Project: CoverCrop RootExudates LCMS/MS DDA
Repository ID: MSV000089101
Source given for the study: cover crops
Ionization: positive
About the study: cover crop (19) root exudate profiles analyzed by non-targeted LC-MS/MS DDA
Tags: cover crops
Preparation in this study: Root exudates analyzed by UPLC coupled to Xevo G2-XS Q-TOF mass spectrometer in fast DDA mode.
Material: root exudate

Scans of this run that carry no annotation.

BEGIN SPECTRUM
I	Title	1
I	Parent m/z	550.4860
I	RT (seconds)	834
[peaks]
117.0945 | 80%; 151.1559 | 54%; 197.0960 | 49%; 256.1750 | 38%; 267.2559 | 42%
277.1668 | 42%; 306.3290 | 100%; 438.1952 | 75%; 448.2904 | 39%; 491.1633 | 48%
END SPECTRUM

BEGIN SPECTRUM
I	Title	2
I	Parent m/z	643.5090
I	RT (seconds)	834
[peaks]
87.0513 | 6%; 89.0611 | 6%; 133.0907 | 7%; 233.1670 | 4%; 316.2090 | 5%
349.3526 | 16%; 377.3148 | 4%; 517.2479 | 5%; 572.3998 | 5%; 643.5128 | 100%
END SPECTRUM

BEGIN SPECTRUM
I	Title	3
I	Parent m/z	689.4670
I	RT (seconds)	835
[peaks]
115.0757 | 49%; 117.0912 | 53%; 139.9596 | 58%; 151.0850 | 60%; 260.1019 | 49%
338.3461 | 87%; 461.2696 | 53%; 613.9005 | 72%; 645.5477 | 54%; 689.4609 | 100%
END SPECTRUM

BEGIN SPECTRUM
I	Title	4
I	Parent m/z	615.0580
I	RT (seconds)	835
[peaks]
134.0925 | 50%; 201.1675 | 56%; 278.2243 | 60%; 284.1767 | 71%; 313.1924 | 58%
394.1237 | 71%; 430.9478 | 50%; 573.4987 | 100%; 586.2669 | 73%; 597.5355 | 81%
END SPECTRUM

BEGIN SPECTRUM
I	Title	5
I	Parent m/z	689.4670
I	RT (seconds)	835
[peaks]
101.0641 | 100%; 213.1511 | 85%; 247.2034 | 73%; 259.1640 | 70%; 303.2403 | 79%
325.2215 | 100%; 434.2548 | 76%; 490.2717 | 100%; 504.3575 | 88%; 511.8416 | 97%
END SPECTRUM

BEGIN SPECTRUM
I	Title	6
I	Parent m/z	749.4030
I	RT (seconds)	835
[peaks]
175.1331 | 2%; 261.1846 | 3%; 341.8199 | 2%; 371.2452 | 4%; 439.0352 | 4%
619.5248 | 4%; 665.4899 | 2%; 688.6899 | 4%; 735.5225 | 3%; 749.4141 | 100%
END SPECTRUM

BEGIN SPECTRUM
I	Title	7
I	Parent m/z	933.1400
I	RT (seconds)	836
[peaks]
115.0782 | 5%; 258.1491 | 9%; 473.3419 | 5%; 568.9424 | 15%; 615.1000 | 20%
649.6756 | 6%; 793.5867 | 10%; 833.4595 | 5%; 905.3551 | 5%; 933.1392 | 100%
END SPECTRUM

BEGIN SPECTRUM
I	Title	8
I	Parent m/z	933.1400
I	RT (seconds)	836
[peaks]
175.1297 | 15%; 281.1899 | 16%; 307.2125 | 17%; 510.8550 | 14%; 567.4091 | 10%
713.5092 | 9%; 772.1374 | 17%; 773.4840 | 10%; 911.1257 | 31%; 933.1439 | 100%
END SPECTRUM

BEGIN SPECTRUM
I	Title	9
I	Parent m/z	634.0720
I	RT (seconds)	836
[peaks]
127.0775 | 56%; 173.1452 | 56%; 173.1528 | 63%; 209.0262 | 56%; 211.0838 | 91%
225.1351 | 79%; 317.8378 | 100%; 499.4615 | 98%; 569.0297 | 79%; 621.5420 | 58%
END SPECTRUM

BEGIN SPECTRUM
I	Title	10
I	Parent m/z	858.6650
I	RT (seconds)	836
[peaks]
153.1245 | 17%; 153.1346 | 44%; 171.1434 | 17%; 295.2308 | 39%; 313.2401 | 44%
483.3735 | 22%; 625.4750 | 22%; 654.5284 | 15%; 768.4566 | 19%; 858.6593 | 100%
END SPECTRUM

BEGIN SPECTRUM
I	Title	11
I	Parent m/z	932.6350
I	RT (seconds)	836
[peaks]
174.1338 | 6%; 303.1704 | 5%; 441.3519 | 7%; 589.4366 | 5%; 662.3416 | 10%
747.0479 | 6%; 826.9710 | 9%; 873.5408 | 5%; 879.7423 | 8%; 932.6350 | 100%
END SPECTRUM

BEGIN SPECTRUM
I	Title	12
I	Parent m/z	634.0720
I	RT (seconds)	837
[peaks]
115.1098 | 64%; 174.1480 | 71%; 302.2483 | 64%; 374.1259 | 69%; 477.4070 | 67%
501.3849 | 71%; 504.3174 | 100%; 537.2950 | 71%; 572.5967 | 81%; 613.3967 | 67%
END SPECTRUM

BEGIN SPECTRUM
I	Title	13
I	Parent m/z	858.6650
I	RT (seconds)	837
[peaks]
125.0958 | 10%; 153.1265 | 9%; 171.1368 | 20%; 295.2273 | 9%; 313.2316 | 8%
341.2754 | 12%; 358.7744 | 8%; 437.3346 | 7%; 483.3563 | 7%; 858.6696 | 100%
END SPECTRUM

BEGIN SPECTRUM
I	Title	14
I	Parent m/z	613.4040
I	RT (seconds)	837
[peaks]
223.1545 | 27%; 313.1844 | 100%; 313.1968 | 32%; 326.0542 | 44%; 327.1934 | 26%
415.2468 | 41%; 415.2616 | 30%; 529.3909 | 32%; 559.3394 | 34%; 602.2693 | 28%
END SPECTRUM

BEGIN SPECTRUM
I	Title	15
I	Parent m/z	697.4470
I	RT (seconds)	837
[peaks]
277.1663 | 40%; 282.2118 | 52%; 410.2732 | 40%; 451.2478 | 50%; 634.5817 | 60%
652.4208 | 82%; 656.4084 | 42%; 658.4587 | 43%; 661.4429 | 42%; 697.4388 | 100%
END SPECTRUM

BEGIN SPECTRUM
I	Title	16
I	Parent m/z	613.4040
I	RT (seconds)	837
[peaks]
81.0288 | 43%; 89.0571 | 55%; 133.0881 | 60%; 266.1915 | 49%; 313.1888 | 50%
359.2296 | 46%; 415.2687 | 55%; 461.3042 | 49%; 484.2506 | 100%; 497.3001 | 50%
END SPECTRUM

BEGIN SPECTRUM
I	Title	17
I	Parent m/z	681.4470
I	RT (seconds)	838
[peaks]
143.1105 | 33%; 211.1373 | 29%; 323.1475 | 23%; 344.2273 | 27%; 389.2712 | 35%
395.2613 | 100%; 424.3046 | 19%; 459.8007 | 25%; 594.4011 | 24%; 664.5715 | 60%
END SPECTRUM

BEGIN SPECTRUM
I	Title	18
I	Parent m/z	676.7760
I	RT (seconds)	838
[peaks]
81.0335 | 81%; 89.0662 | 76%; 179.1091 | 81%; 310.2111 | 89%; 313.1869 | 68%
503.3852 | 89%; 548.8617 | 100%; 607.4085 | 81%; 659.5284 | 70%; 665.4205 | 92%
END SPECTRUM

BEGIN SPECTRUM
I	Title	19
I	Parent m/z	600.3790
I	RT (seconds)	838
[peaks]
89.0651 | 41%; 123.1152 | 37%; 133.0851 | 100%; 239.1512 | 30%; 257.2188 | 33%
309.2103 | 37%; 327.7561 | 28%; 416.2572 | 34%; 440.3799 | 33%; 582.5254 | 28%
END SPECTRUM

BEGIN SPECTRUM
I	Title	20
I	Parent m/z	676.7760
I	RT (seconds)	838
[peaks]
59.0402 | 30%; 59.0510 | 100%; 100.1145 | 32%; 195.1018 | 38%; 283.2105 | 30%
349.2580 | 32%; 455.2778 | 32%; 514.3060 | 38%; 632.9402 | 33%; 643.5293 | 33%
END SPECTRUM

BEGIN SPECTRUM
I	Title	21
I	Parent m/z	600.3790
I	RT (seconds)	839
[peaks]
133.0928 | 100%; 177.1144 | 11%; 219.1073 | 14%; 221.1447 | 11%; 278.1832 | 12%
300.2032 | 10%; 409.7999 | 10%; 415.2625 | 12%; 572.3679 | 15%; 575.8504 | 18%
END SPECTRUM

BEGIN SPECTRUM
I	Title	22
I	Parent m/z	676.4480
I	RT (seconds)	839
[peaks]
87.0418 | 53%; 150.0981 | 53%; 222.1372 | 53%; 310.7021 | 49%; 331.2487 | 55%
439.7843 | 55%; 511.3677 | 100%; 537.3398 | 51%; 546.4686 | 65%; 560.4892 | 60%
END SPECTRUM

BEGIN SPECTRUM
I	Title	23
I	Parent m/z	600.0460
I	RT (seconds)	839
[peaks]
89.0665 | 60%; 109.1052 | 38%; 221.1442 | 55%; 283.1694 | 68%; 285.1828 | 49%
372.2368 | 40%; 395.1956 | 36%; 415.2609 | 100%; 572.3413 | 45%; 586.3333 | 37%
END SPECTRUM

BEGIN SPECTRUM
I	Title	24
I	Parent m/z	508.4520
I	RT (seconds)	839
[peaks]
100.1116 | 9%; 100.1228 | 11%; 252.2366 | 9%; 253.2239 | 5%; 256.2274 | 5%
270.2437 | 100%; 271.2375 | 10%; 271.2508 | 20%; 382.3893 | 7%; 408.4120 | 7%
END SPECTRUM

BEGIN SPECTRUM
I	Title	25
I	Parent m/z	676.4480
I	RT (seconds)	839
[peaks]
175.1635 | 49%; 345.2063 | 39%; 379.3027 | 41%; 431.2657 | 49%; 438.4327 | 44%
488.3380 | 100%; 522.3756 | 84%; 620.4183 | 41%; 650.4555 | 41%; 651.4219 | 71%
END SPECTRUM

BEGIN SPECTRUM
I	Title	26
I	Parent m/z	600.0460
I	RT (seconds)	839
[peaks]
132.0721 | 21%; 133.0900 | 35%; 161.1240 | 25%; 263.1799 | 23%; 309.2771 | 43%
386.3523 | 29%; 415.2398 | 24%; 415.2548 | 100%; 555.4821 | 28%; 583.0151 | 22%
END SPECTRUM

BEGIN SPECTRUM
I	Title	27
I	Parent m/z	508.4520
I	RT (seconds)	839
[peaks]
100.1119 | 5%; 211.1049 | 7%; 251.1232 | 5%; 252.2314 | 17%; 270.2456 | 100%
271.2454 | 26%; 307.2749 | 6%; 365.3624 | 10%; 431.4615 | 5%; 468.3864 | 5%
END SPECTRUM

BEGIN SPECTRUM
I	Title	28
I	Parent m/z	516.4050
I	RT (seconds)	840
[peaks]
95.0872 | 42%; 131.0894 | 48%; 221.1682 | 35%; 252.0525 | 33%; 295.1760 | 45%
301.1379 | 33%; 434.3203 | 50%; 474.3300 | 33%; 475.4410 | 33%; 516.3979 | 100%
END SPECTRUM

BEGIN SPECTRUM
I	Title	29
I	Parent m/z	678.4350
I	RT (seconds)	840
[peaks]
113.0632 | 17%; 145.1028 | 16%; 239.1492 | 49%; 239.1604 | 31%; 255.2095 | 27%
255.2321 | 27%; 265.2071 | 19%; 633.6522 | 17%; 634.5900 | 16%; 678.4315 | 100%
END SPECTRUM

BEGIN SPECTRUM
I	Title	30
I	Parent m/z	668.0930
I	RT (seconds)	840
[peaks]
117.0882 | 13%; 117.0972 | 28%; 173.1400 | 32%; 212.1083 | 13%; 317.3151 | 12%
441.2971 | 15%; 537.3153 | 15%; 623.5437 | 16%; 651.5728 | 13%; 668.0955 | 100%
END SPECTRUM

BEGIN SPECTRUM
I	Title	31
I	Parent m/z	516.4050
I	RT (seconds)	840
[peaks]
165.0878 | 82%; 253.1781 | 86%; 307.1068 | 100%; 351.1819 | 71%; 367.2708 | 68%
463.4695 | 96%; 471.3332 | 71%; 488.3675 | 82%
END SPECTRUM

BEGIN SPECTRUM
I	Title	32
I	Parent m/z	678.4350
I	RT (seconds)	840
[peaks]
141.1682 | 5%; 209.1358 | 9%; 229.1528 | 6%; 239.1516 | 19%; 282.2275 | 9%
379.3129 | 14%; 465.3422 | 7%; 567.4958 | 7%; 660.4879 | 6%; 678.4432 | 100%
END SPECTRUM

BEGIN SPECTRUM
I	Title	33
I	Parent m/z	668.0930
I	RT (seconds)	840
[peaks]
99.1173 | 100%; 337.1808 | 52%; 491.3260 | 52%; 513.2822 | 60%; 518.3400 | 60%
518.6617 | 62%; 609.3525 | 52%; 623.5199 | 52%; 650.5751 | 55%; 663.5423 | 57%
END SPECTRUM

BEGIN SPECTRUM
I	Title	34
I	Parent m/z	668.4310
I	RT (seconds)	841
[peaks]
111.9954 | 6%; 363.1940 | 4%; 375.1660 | 7%; 541.3701 | 5%; 545.5311 | 5%
564.6666 | 4%; 566.1177 | 9%; 570.3783 | 4%; 587.4147 | 4%; 668.4392 | 100%
END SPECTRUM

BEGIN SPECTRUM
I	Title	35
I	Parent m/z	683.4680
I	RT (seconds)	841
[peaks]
117.0938 | 9%; 327.2117 | 7%; 525.3963 | 5%; 573.6411 | 5%; 578.3943 | 4%
640.5795 | 4%; 643.4976 | 4%; 656.0480 | 5%; 665.5014 | 4%; 683.4777 | 100%
END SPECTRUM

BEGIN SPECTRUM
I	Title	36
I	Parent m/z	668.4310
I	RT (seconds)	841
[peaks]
130.0950 | 44%; 271.1571 | 39%; 358.3092 | 54%; 413.3048 | 100%; 430.3629 | 41%
488.5645 | 63%; 541.4138 | 41%; 605.3607 | 49%; 633.4297 | 39%; 640.5870 | 41%
END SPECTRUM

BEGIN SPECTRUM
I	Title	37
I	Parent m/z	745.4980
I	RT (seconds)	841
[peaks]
133.0875 | 100%; 199.9199 | 33%; 268.2379 | 39%; 312.7721 | 41%; 530.9102 | 48%
636.4069 | 45%; 641.4156 | 45%; 657.9600 | 33%; 685.4720 | 58%; 735.5098 | 38%
END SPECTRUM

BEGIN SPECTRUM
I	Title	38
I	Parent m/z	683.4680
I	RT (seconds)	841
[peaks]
115.0738 | 7%; 177.1226 | 6%; 355.0768 | 16%; 443.2719 | 6%; 470.0920 | 7%
522.0451 | 7%; 572.5371 | 6%; 654.1210 | 7%; 666.5172 | 6%; 683.4684 | 100%
END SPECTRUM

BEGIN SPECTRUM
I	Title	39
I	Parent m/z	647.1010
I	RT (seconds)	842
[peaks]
105.0748 | 59%; 145.0924 | 39%; 181.0318 | 59%; 238.8173 | 68%; 291.2214 | 57%
353.1800 | 55%; 358.1601 | 77%; 429.2912 | 77%; 488.3524 | 39%; 630.6328 | 100%
END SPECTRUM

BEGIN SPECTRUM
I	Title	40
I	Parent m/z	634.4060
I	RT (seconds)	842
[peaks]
137.1269 | 50%; 212.1246 | 48%; 226.0930 | 90%; 281.2257 | 48%; 283.2104 | 65%
292.2038 | 100%; 349.2462 | 50%; 400.7657 | 81%; 455.3127 | 50%; 459.9722 | 54%
END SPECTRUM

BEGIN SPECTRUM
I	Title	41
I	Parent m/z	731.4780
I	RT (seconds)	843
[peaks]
100.1079 | 5%; 193.1337 | 6%; 261.1660 | 5%; 443.2585 | 7%; 465.9364 | 7%
520.3936 | 6%; 560.4506 | 11%; 718.6833 | 4%; 724.5225 | 4%; 731.4751 | 100%
END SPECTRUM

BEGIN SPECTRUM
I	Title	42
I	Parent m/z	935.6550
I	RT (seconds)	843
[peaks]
99.0822 | 100%; 133.0867 | 38%; 141.0898 | 50%; 247.1664 | 41%; 281.1890 | 54%
455.1629 | 61%; 730.1152 | 39%; 793.5505 | 39%; 854.9291 | 45%; 919.6794 | 57%
END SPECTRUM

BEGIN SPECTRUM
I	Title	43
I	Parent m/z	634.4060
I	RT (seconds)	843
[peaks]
133.0874 | 4%; 269.2272 | 5%; 282.1879 | 4%; 313.1739 | 5%; 358.8501 | 4%
417.2952 | 5%; 439.2688 | 4%; 566.5506 | 4%; 587.1257 | 4%; 634.4140 | 100%
END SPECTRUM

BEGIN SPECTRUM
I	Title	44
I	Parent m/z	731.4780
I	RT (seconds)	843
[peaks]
175.1337 | 9%; 221.1447 | 9%; 283.3068 | 12%; 439.3899 | 9%; 507.2651 | 13%
581.4504 | 9%; 601.6694 | 9%; 687.4601 | 11%; 689.9733 | 14%; 731.4847 | 100%
END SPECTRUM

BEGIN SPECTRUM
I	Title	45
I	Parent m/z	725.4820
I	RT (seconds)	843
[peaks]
115.0787 | 53%; 116.1122 | 57%; 185.1194 | 92%; 221.1796 | 100%; 233.1545 | 43%
279.1367 | 51%; 447.2717 | 88%; 589.3417 | 49%; 642.9465 | 63%; 685.4529 | 53%
END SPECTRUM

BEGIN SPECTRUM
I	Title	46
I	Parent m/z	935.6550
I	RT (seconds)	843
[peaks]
213.1687 | 3%; 215.1408 | 6%; 252.1763 | 4%; 311.3169 | 4%; 445.3250 | 3%
550.3473 | 5%; 607.4078 | 3%; 637.4567 | 5%; 659.1140 | 3%; 935.6484 | 100%
END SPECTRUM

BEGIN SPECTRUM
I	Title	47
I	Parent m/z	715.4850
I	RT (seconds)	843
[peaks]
135.1205 | 26%; 400.2646 | 28%; 459.2913 | 33%; 482.2945 | 25%; 500.0105 | 29%
593.9617 | 31%; 641.9580 | 81%; 650.4180 | 27%; 685.9368 | 31%; 687.1454 | 100%
END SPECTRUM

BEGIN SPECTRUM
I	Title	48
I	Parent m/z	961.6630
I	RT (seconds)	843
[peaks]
247.1664 | 60%; 281.0643 | 100%; 371.1103 | 88%; 459.3327 | 54%; 490.3490 | 56%
653.7534 | 51%; 741.6143 | 88%; 920.1014 | 58%; 943.3964 | 70%; 952.7145 | 63%
END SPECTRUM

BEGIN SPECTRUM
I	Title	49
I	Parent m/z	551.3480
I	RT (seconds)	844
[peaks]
112.1211 | 100%; 226.1040 | 32%; 240.2318 | 26%; 283.1738 | 32%; 293.0008 | 29%
295.2342 | 32%; 342.7642 | 26%; 495.2821 | 33%; 503.0991 | 82%; 510.9779 | 36%
END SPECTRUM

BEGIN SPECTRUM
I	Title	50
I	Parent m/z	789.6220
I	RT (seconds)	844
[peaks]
306.2477 | 4%; 334.2301 | 4%; 434.0812 | 4%; 489.3249 | 4%; 512.1520 | 9%
535.3220 | 7%; 699.4689 | 9%; 704.3785 | 4%; 780.4934 | 4%; 789.6301 | 100%
END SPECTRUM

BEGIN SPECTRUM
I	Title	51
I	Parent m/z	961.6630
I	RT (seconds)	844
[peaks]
117.0874 | 6%; 177.1022 | 3%; 341.7722 | 3%; 466.3106 | 3%; 583.8983 | 3%
716.2794 | 3%; 898.8980 | 3%; 900.8062 | 4%; 940.7900 | 3%; 961.6557 | 100%
END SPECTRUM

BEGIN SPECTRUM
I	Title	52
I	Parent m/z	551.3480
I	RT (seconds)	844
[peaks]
227.1151 | 45%; 276.2872 | 59%; 279.2169 | 64%; 291.1355 | 55%; 305.1797 | 57%
313.1768 | 45%; 326.9655 | 45%; 417.2159 | 55%; 511.1650 | 84%; 524.2764 | 100%
END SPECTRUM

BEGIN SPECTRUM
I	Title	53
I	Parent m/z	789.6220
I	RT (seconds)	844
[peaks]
101.0733 | 4%; 231.1571 | 3%; 342.7723 | 4%; 583.3245 | 4%; 606.4570 | 5%
677.4987 | 8%; 705.3014 | 4%; 759.4933 | 3%; 760.4362 | 4%; 789.6226 | 100%
END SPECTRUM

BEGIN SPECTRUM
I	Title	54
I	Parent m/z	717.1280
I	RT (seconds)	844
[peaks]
438.1201 | 37%; 463.2000 | 37%; 466.4684 | 97%; 467.3576 | 45%; 557.8612 | 36%
589.9202 | 49%; 612.5654 | 43%; 615.5273 | 37%; 658.0383 | 37%; 708.0008 | 100%
END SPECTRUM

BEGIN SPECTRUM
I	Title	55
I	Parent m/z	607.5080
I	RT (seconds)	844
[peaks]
97.0995 | 54%; 133.0827 | 33%; 228.2080 | 48%; 239.1514 | 37%; 324.2814 | 33%
369.1587 | 100%; 391.2368 | 33%; 483.8169 | 44%; 585.7338 | 41%; 590.5203 | 38%
END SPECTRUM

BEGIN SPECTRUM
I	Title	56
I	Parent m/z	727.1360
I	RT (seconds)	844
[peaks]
115.0803 | 15%; 122.1120 | 7%; 123.1238 | 5%; 372.2298 | 7%; 602.4608 | 5%
686.4650 | 11%; 687.4721 | 9%; 692.4854 | 8%; 703.3309 | 13%; 727.1392 | 100%
END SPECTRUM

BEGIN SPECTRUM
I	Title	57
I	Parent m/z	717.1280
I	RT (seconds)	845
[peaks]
219.1241 | 11%; 384.1333 | 21%; 416.2544 | 9%; 478.3022 | 8%; 493.3738 | 11%
504.2987 | 10%; 562.5806 | 9%; 584.5814 | 7%; 699.6392 | 9%; 717.1365 | 100%
END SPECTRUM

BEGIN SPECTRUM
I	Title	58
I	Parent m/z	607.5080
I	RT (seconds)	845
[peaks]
183.1384 | 12%; 237.1656 | 4%; 284.2057 | 4%; 293.2898 | 5%; 295.1878 | 4%
369.1625 | 9%; 584.9547 | 5%; 585.7330 | 16%; 589.4335 | 4%; 607.5148 | 100%
END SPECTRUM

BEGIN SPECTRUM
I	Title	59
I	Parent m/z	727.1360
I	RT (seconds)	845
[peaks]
117.0851 | 6%; 210.1547 | 17%; 307.6792 | 17%; 357.1991 | 6%; 375.2178 | 6%
486.2902 | 9%; 561.5009 | 7%; 685.4174 | 7%; 686.4498 | 26%; 727.1368 | 100%
END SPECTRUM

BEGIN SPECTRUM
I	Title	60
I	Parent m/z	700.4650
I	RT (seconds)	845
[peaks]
133.0858 | 70%; 135.1179 | 58%; 453.3052 | 58%; 536.3434 | 74%; 554.3701 | 63%
572.4276 | 100%; 577.9204 | 68%; 601.3850 | 58%; 683.6130 | 77%; 700.4556 | 90%
END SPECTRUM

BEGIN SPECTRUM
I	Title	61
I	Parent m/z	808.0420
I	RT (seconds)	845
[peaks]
103.1340 | 2%; 185.1108 | 2%; 253.1860 | 2%; 493.3954 | 2%; 570.3164 | 2%
572.4713 | 3%; 715.7416 | 3%; 724.4594 | 2%; 795.5075 | 3%; 808.0428 | 100%
END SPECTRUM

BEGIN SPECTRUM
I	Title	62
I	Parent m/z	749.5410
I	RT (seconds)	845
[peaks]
99.0896 | 93%; 110.1114 | 76%; 375.2357 | 86%; 392.2951 | 88%; 517.9775 | 64%
579.4161 | 64%; 583.3790 | 60%; 626.4576 | 88%; 689.6197 | 100%; 713.5439 | 67%
END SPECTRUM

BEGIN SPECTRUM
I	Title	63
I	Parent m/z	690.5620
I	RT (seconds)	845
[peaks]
145.0165 | 7%; 231.2065 | 11%; 434.2331 | 13%; 476.3319 | 5%; 496.3427 | 5%
497.4653 | 6%; 510.9817 | 9%; 645.5989 | 5%; 672.5496 | 6%; 690.5703 | 100%
END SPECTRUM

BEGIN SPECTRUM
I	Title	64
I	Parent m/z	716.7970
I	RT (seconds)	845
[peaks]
134.0872 | 12%; 298.0866 | 6%; 313.2680 | 8%; 323.2018 | 7%; 462.7712 | 7%
626.9701 | 7%; 629.4491 | 6%; 633.9828 | 5%; 679.4640 | 7%; 716.8055 | 100%
END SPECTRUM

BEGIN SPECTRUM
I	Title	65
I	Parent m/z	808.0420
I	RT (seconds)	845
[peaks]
192.1294 | 2%; 360.0886 | 3%; 371.2321 | 10%; 410.9807 | 3%; 603.4131 | 2%
634.4382 | 3%; 683.9803 | 3%; 746.2643 | 2%; 797.1718 | 2%; 808.0453 | 100%
END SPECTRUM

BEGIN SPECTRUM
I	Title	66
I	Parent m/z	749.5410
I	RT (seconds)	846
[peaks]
101.0994 | 3%; 408.2393 | 3%; 422.7642 | 3%; 561.4235 | 3%; 571.8545 | 2%
576.6050 | 5%; 629.9080 | 2%; 697.5418 | 2%; 714.8374 | 3%; 749.5520 | 100%
END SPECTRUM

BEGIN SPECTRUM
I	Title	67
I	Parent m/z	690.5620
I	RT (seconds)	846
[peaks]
306.3339 | 6%; 312.2419 | 4%; 371.2430 | 4%; 410.2825 | 4%; 443.1344 | 6%
607.4836 | 4%; 611.4843 | 4%; 650.4546 | 6%; 678.4793 | 5%; 690.5718 | 100%
END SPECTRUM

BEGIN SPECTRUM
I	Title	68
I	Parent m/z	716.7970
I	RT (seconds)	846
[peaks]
101.0651 | 34%; 247.8253 | 43%; 299.1999 | 64%; 397.2798 | 36%; 430.0934 | 41%
503.2973 | 36%; 505.3506 | 38%; 561.3813 | 43%; 635.9199 | 100%; 655.5826 | 62%
END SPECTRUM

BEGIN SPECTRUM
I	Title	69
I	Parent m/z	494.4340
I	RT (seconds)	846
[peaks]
100.1206 | 10%; 111.0434 | 10%; 128.0669 | 11%; 128.0756 | 13%; 130.1654 | 6%
210.1507 | 100%; 211.1526 | 5%; 486.8988 | 4%
END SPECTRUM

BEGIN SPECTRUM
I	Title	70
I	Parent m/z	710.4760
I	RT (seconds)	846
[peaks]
259.1732 | 50%; 386.7516 | 45%; 449.2798 | 52%; 498.8262 | 47%; 504.3363 | 55%
521.3443 | 50%; 621.4144 | 97%; 670.4633 | 62%; 693.4542 | 53%; 710.4804 | 100%
END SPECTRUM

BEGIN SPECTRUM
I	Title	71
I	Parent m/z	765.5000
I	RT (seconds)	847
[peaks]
235.1510 | 59%; 253.1361 | 43%; 277.0883 | 74%; 288.7053 | 96%; 367.2463 | 65%
523.3833 | 100%; 561.3497 | 43%; 564.3881 | 43%; 702.6391 | 50%; 720.4022 | 72%
END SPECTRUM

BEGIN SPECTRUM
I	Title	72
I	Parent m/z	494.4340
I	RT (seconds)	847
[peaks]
111.0459 | 5%; 128.0737 | 26%; 182.1587 | 6%; 191.0986 | 5%; 210.1507 | 100%
210.1616 | 17%; 211.1538 | 22%
END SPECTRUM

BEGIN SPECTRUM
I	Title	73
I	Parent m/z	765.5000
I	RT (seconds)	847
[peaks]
85.0699 | 53%; 343.2750 | 76%; 349.2114 | 64%; 385.3425 | 58%; 565.2643 | 100%
565.3575 | 67%; 599.2412 | 73%; 652.8440 | 53%; 748.7199 | 67%; 760.1707 | 67%
END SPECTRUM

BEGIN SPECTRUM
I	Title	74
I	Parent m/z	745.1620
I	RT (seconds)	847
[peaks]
157.0855 | 10%; 228.2055 | 8%; 323.2331 | 9%; 429.3143 | 10%; 467.4189 | 8%
505.5649 | 8%; 586.9697 | 9%; 638.6117 | 7%; 716.8163 | 9%; 745.1715 | 100%
END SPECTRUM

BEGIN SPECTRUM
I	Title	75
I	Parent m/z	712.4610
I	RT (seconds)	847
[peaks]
89.0624 | 27%; 117.0982 | 27%; 279.1909 | 35%; 348.1612 | 26%; 407.3118 | 40%
586.9607 | 42%; 591.4996 | 100%; 637.4120 | 28%; 668.4471 | 41%; 696.4328 | 28%
END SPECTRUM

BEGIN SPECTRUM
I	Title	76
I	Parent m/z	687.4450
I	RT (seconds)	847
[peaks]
165.1785 | 23%; 175.1409 | 15%; 177.1108 | 8%; 209.0202 | 8%; 225.0600 | 8%
347.1705 | 8%; 355.0784 | 24%; 356.0838 | 12%; 647.5323 | 13%; 687.4436 | 100%
END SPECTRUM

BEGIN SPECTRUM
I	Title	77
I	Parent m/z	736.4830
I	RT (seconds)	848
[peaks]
115.0769 | 7%; 197.2296 | 9%; 233.1653 | 7%; 275.1654 | 8%; 569.3709 | 21%
604.5455 | 10%; 611.8096 | 8%; 674.6465 | 8%; 725.4898 | 8%; 736.4857 | 100%
END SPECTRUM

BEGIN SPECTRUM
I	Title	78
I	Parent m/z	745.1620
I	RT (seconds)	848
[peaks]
141.1331 | 100%; 279.2061 | 58%; 313.1646 | 50%; 342.2715 | 62%; 359.2638 | 54%
421.2522 | 48%; 429.3203 | 54%; 615.3897 | 82%; 651.5594 | 52%; 700.3845 | 46%
END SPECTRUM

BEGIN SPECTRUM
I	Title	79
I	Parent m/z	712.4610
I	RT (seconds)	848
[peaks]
117.0884 | 11%; 157.1234 | 8%; 337.3598 | 8%; 415.3094 | 11%; 452.3092 | 11%
489.8307 | 7%; 523.2978 | 8%; 544.3052 | 9%; 686.4877 | 8%; 712.4684 | 100%
END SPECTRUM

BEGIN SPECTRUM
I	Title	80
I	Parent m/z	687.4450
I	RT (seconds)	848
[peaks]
296.2082 | 12%; 371.0974 | 18%; 371.1171 | 12%; 430.1023 | 16%; 431.2519 | 12%
535.4310 | 33%; 602.4923 | 13%; 646.6747 | 11%; 660.4177 | 11%; 687.4546 | 100%
END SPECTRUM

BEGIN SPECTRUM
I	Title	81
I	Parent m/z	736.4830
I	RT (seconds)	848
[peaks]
342.3483 | 5%; 443.8489 | 4%; 467.3008 | 4%; 533.0971 | 6%; 569.4416 | 6%
597.3253 | 4%; 655.0338 | 4%; 687.4451 | 4%; 711.6605 | 6%; 736.4909 | 100%
END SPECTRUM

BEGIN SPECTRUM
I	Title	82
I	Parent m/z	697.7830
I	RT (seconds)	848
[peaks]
153.0645 | 76%; 173.1229 | 69%; 185.1170 | 83%; 275.1754 | 76%; 285.1724 | 69%
291.2241 | 100%; 299.2025 | 69%; 562.8687 | 90%; 655.6111 | 79%; 685.3176 | 72%
END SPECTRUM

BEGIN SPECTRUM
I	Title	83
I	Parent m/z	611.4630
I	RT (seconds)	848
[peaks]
175.1459 | 83%; 214.1884 | 75%; 269.2255 | 75%; 371.2181 | 79%; 404.2325 | 75%
452.1507 | 100%; 533.2841 | 100%; 543.2700 | 79%; 559.4982 | 87%
END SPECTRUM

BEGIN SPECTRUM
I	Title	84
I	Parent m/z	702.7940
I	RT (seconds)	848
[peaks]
221.1348 | 5%; 253.2186 | 6%; 293.2249 | 7%; 311.3078 | 7%; 357.0699 | 10%
641.6349 | 5%; 642.5643 | 6%; 663.4587 | 7%; 684.6611 | 7%; 702.7948 | 100%
END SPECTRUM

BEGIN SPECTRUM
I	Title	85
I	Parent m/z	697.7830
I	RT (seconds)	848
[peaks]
217.1494 | 41%; 242.2077 | 50%; 409.2807 | 100%; 501.3116 | 61%; 511.3975 | 36%
521.5061 | 53%; 564.5104 | 39%; 594.8232 | 36%; 664.4808 | 42%; 665.4350 | 36%
END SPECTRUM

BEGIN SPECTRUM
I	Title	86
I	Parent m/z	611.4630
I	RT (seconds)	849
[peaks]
187.1141 | 62%; 211.0970 | 51%; 226.0938 | 62%; 248.0840 | 64%; 279.2066 | 64%
283.1600 | 62%; 297.1851 | 100%; 416.2632 | 72%; 440.2771 | 59%; 584.3522 | 51%
END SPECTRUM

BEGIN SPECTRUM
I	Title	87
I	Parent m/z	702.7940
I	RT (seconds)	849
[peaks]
283.2750 | 6%; 353.2292 | 7%; 429.3181 | 6%; 480.8195 | 7%; 504.3320 | 10%
603.5045 | 6%; 619.5568 | 7%; 635.4215 | 7%; 680.1764 | 6%; 702.8015 | 100%
END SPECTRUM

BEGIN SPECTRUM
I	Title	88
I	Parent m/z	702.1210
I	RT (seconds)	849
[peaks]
112.1184 | 19%; 177.1114 | 31%; 198.1357 | 23%; 222.1870 | 18%; 458.3125 | 25%
487.4374 | 28%; 508.0901 | 14%; 644.3936 | 16%; 673.5137 | 11%; 702.1275 | 100%
END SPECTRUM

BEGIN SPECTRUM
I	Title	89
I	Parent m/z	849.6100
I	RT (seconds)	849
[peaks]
223.0663 | 5%; 281.0661 | 4%; 355.0615 | 12%; 355.0842 | 11%; 356.0769 | 4%
371.1019 | 21%; 445.1244 | 8%; 445.1402 | 8%; 519.1486 | 4%; 849.6047 | 100%
END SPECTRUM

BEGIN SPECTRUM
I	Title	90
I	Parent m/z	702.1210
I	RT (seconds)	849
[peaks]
156.1074 | 72%; 227.2388 | 54%; 282.1955 | 74%; 490.3621 | 74%; 496.3343 | 98%
504.2924 | 100%; 536.6359 | 57%; 550.3820 | 61%; 646.4112 | 67%; 676.1312 | 54%
END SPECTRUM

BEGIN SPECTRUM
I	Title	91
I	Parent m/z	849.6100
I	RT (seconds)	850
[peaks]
221.0879 | 6%; 341.0219 | 5%; 355.0694 | 26%; 355.0878 | 13%; 356.0746 | 4%
371.1013 | 32%; 372.0977 | 4%; 429.0882 | 8%; 445.1234 | 10%; 849.6091 | 100%
END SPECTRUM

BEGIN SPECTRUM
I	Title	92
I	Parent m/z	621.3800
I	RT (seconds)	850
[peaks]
74.1033 | 56%; 279.1754 | 56%; 367.1699 | 56%; 433.2521 | 69%; 469.2974 | 59%
524.5932 | 67%; 539.9435 | 74%; 559.5167 | 51%; 581.4444 | 100%; 585.4993 | 87%
END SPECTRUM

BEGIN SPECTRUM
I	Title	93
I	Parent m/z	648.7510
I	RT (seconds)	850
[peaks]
194.1296 | 41%; 322.2354 | 37%; 367.2780 | 59%; 369.2756 | 65%; 377.3314 | 44%
429.3726 | 48%; 467.3128 | 100%; 483.9911 | 44%; 579.3818 | 39%; 607.4965 | 41%
END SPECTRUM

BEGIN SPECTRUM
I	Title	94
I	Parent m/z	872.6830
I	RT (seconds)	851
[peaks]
153.1258 | 37%; 263.0448 | 29%; 284.2109 | 38%; 325.2996 | 45%; 473.3559 | 38%
502.8864 | 25%; 571.9470 | 32%; 686.6073 | 33%; 818.7308 | 31%; 872.6946 | 100%
END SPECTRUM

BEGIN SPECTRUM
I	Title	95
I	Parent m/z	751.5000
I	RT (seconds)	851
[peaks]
140.1575 | 6%; 243.1720 | 16%; 390.2786 | 8%; 433.3948 | 6%; 518.5917 | 11%
589.0959 | 6%; 685.4012 | 7%; 692.1389 | 6%; 729.5110 | 6%; 751.5012 | 100%
END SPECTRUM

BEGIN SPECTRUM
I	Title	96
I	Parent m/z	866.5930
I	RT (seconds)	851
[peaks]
97.0709 | 7%; 336.2531 | 7%; 463.3980 | 8%; 520.8635 | 11%; 614.8853 | 7%
625.5388 | 7%; 767.7313 | 6%; 827.9982 | 6%; 848.5548 | 6%; 866.5933 | 100%
END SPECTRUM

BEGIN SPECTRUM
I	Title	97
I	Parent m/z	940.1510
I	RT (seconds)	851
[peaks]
477.2716 | 17%; 503.3420 | 33%; 541.4820 | 28%; 605.0623 | 16%; 629.4284 | 25%
682.7938 | 48%; 712.8002 | 29%; 855.2021 | 61%; 855.2339 | 75%; 856.2096 | 100%
END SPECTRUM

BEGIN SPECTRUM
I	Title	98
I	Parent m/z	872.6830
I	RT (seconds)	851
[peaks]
153.1346 | 26%; 171.1382 | 29%; 299.2213 | 25%; 373.3090 | 45%; 639.4669 | 28%
827.6258 | 27%; 844.5820 | 45%; 845.5980 | 37%; 855.6897 | 27%; 872.6929 | 100%
END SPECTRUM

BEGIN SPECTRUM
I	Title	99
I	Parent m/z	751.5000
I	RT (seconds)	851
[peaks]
186.1211 | 13%; 316.0009 | 5%; 382.1826 | 5%; 493.4152 | 5%; 532.8740 | 5%
553.3207 | 5%; 661.4563 | 5%; 670.9368 | 5%; 738.5139 | 7%; 751.5090 | 100%
END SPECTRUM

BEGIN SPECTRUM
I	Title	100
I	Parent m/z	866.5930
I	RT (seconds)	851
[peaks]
203.1340 | 8%; 283.2667 | 6%; 494.3273 | 6%; 576.5126 | 9%; 582.3773 | 8%
584.3173 | 6%; 599.2570 | 8%; 632.3786 | 6%; 693.4421 | 15%; 866.5961 | 100%
END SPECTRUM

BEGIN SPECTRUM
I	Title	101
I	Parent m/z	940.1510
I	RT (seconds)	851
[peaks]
174.0412 | 4%; 247.1640 | 4%; 703.4103 | 5%; 804.1777 | 3%; 854.6025 | 3%
855.2109 | 27%; 856.2047 | 10%; 859.9346 | 6%; 873.1876 | 3%; 940.1423 | 100%
END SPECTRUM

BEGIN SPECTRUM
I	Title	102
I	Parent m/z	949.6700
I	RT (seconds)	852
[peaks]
326.2081 | 3%; 489.4452 | 2%; 599.4496 | 3%; 647.4401 | 2%; 687.4380 | 2%
699.7534 | 4%; 761.9927 | 2%; 864.7204 | 3%; 938.6315 | 3%; 949.6599 | 100%
END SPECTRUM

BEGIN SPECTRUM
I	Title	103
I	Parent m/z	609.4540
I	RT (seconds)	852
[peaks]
86.9757 | 38%; 117.0986 | 100%; 265.0233 | 43%; 291.2082 | 34%; 321.1831 | 36%
327.3487 | 50%; 339.2852 | 54%; 387.1502 | 36%; 437.2521 | 50%; 591.4646 | 36%
END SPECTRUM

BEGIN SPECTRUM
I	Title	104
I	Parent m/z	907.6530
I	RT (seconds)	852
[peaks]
59.0493 | 4%; 280.6876 | 5%; 445.1156 | 3%; 504.1294 | 3%; 611.5758 | 3%
662.4536 | 4%; 702.7924 | 2%; 730.8452 | 3%; 781.0444 | 4%; 907.6553 | 100%
END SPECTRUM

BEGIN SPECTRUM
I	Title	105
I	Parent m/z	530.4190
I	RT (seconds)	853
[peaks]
226.2162 | 42%; 296.1706 | 63%; 305.1290 | 47%; 331.1488 | 51%; 336.3279 | 47%
363.1069 | 49%; 401.2780 | 63%; 414.4235 | 42%; 502.2933 | 47%; 530.4125 | 100%
END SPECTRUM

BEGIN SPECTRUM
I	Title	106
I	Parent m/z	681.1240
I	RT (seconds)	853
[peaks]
87.0444 | 53%; 100.1204 | 63%; 183.1731 | 47%; 243.1521 | 71%; 262.2594 | 49%
300.2007 | 71%; 409.2476 | 100%; 424.2811 | 64%; 451.2648 | 53%; 618.4186 | 64%
END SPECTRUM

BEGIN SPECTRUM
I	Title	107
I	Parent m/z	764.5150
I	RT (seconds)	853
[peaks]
121.0838 | 9%; 173.1277 | 11%; 410.2217 | 11%; 530.5420 | 10%; 621.4492 | 10%
623.6148 | 9%; 635.9252 | 14%; 732.4590 | 9%; 745.1530 | 8%; 764.5219 | 100%
END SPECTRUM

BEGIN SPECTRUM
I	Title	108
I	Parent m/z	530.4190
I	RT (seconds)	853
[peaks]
131.0864 | 28%; 190.0431 | 30%; 259.0852 | 36%; 295.1817 | 30%; 345.3683 | 37%
410.2543 | 33%; 484.4343 | 100%; 502.3058 | 31%
END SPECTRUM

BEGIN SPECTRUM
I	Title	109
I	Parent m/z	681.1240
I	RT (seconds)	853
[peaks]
244.1682 | 68%; 299.1974 | 46%; 300.2092 | 59%; 437.2755 | 25%; 447.2785 | 40%
496.8221 | 35%; 640.5978 | 26%; 653.7937 | 100%; 663.6167 | 30%; 681.1307 | 34%
END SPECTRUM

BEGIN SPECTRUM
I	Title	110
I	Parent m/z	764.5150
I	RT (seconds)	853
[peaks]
165.1110 | 17%; 255.1597 | 14%; 387.1342 | 14%; 461.3022 | 15%; 541.4930 | 16%
641.5786 | 14%; 665.6270 | 24%; 683.0034 | 11%; 719.0305 | 14%; 764.5238 | 100%
END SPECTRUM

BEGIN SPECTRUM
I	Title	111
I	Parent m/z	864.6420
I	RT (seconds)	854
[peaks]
424.2791 | 3%; 512.0432 | 2%; 551.8380 | 2%; 554.2609 | 2%; 628.7635 | 2%
689.6970 | 3%; 725.0849 | 2%; 734.5151 | 2%; 847.0831 | 2%; 864.6521 | 100%
END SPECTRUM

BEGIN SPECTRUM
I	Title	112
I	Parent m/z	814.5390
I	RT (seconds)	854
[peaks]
222.0836 | 7%; 281.0482 | 6%; 281.0584 | 8%; 355.0686 | 22%; 356.0688 | 10%
515.4769 | 5%; 696.9566 | 5%; 746.4956 | 8%; 754.4235 | 5%; 814.5355 | 100%
END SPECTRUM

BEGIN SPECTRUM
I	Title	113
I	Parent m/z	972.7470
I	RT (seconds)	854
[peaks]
267.1928 | 22%; 341.2843 | 44%; 427.2981 | 29%; 455.3383 | 30%; 520.3734 | 30%
751.1502 | 23%; 757.5721 | 25%; 761.1695 | 27%; 784.4924 | 22%; 972.7577 | 100%
END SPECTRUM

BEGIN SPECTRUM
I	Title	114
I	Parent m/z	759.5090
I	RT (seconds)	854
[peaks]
146.1008 | 67%; 233.1754 | 71%; 242.8887 | 80%; 355.0790 | 98%; 396.7261 | 78%
430.1035 | 100%; 549.7400 | 55%; 621.3791 | 60%; 676.9716 | 53%; 697.4561 | 53%
END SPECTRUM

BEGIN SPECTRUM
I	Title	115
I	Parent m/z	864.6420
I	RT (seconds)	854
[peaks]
113.0567 | 3%; 173.1170 | 3%; 283.1834 | 4%; 284.2958 | 4%; 302.1914 | 4%
463.9588 | 4%; 649.8441 | 3%; 792.7175 | 3%; 820.5602 | 3%; 864.6356 | 100%
END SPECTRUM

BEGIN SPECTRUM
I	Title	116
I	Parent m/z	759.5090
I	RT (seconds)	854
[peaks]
115.0761 | 34%; 237.1810 | 33%; 338.1908 | 25%; 417.0879 | 45%; 467.3026 | 25%
498.8082 | 25%; 531.2437 | 29%; 601.5491 | 25%; 699.6564 | 37%; 759.5084 | 100%
END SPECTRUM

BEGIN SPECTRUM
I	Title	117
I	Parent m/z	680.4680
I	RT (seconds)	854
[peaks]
67.0581 | 7%; 133.0891 | 8%; 210.1425 | 25%; 281.1973 | 8%; 299.2028 | 100%
300.2006 | 11%; 403.2498 | 7%; 468.8155 | 17%; 640.4344 | 8%; 662.6072 | 7%
END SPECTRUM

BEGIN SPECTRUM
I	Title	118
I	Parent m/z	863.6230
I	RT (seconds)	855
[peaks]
85.1007 | 3%; 186.1311 | 3%; 208.1257 | 2%; 457.4119 | 5%; 560.1978 | 5%
634.7411 | 4%; 687.1466 | 4%; 765.8568 | 2%; 805.7007 | 2%; 863.6210 | 100%
END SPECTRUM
